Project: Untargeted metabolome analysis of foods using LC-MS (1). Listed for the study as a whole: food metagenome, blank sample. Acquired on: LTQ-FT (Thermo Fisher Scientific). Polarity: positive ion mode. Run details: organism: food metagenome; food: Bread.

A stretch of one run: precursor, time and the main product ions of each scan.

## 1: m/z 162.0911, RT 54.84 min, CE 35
143.9913  100

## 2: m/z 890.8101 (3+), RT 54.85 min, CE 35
598.4184  16
685.9428  17
855.8228  100
1300.5693  17
1370.5178  17
1860.0490  24
1910.3256  28
1911.0912  25
1911.7225  31
1966.8612  28

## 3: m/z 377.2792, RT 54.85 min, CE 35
253.1793  4
341.2847  2
342.2721  9
359.2597  100
360.2639  15

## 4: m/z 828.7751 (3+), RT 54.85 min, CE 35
1905.5051  49
1925.7341  18
1951.1165  74
1954.7816  75
1959.1163  53
1975.8586  38
1977.4830  41
1981.5139  16
1986.3458  16
1997.6448  100

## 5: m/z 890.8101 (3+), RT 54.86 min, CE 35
1850.6589  17
1895.9352  15
1908.4781  15
1913.0792  100
1921.5598  19
1945.9113  19
1963.0406  35
1972.2517  40
1983.4431  23
1993.7312  21

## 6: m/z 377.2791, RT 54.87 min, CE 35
253.0739  4
324.3536  2
341.3155  3
342.2750  9
359.2911  100
360.3764  17

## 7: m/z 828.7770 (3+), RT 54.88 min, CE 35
686.1804  11
760.3946  7
803.9673  15
1114.6636  11
1941.0950  31
1942.1833  8
1951.8707  8
1955.5149  100
1965.4294  21
1977.2145  10

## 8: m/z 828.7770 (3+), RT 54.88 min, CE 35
1901.4069  17
1918.7054  31
1933.8612  44
1944.6761  19
1956.6244  100
1958.6720  29
1959.4124  68
1961.2738  14
1971.7924  96
1996.5409  12

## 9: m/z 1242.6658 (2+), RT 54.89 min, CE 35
1114.6277  4
1869.3444  5
1926.4187  100
1956.9662  4
1965.0443  8
1968.4734  28
1973.1981  18
1976.8982  4
1995.1614  6
1999.6215  8

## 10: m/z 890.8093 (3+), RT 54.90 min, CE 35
855.9836  18
1114.5603  7
1300.5330  8
1802.5580  12
1864.0837  21
1950.3250  6
1960.7410  73
1974.2820  100
1982.6632  73
1987.1300  35

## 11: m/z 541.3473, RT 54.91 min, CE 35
457.3655  15
458.4167  7
487.4286  14
488.5223  6
505.3533  10
506.4189  4
523.4204  100
524.3720  32

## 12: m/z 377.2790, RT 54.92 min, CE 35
243.1385  2
253.1985  4
271.1465  2
342.2919  10
359.2672  100
360.2847  18
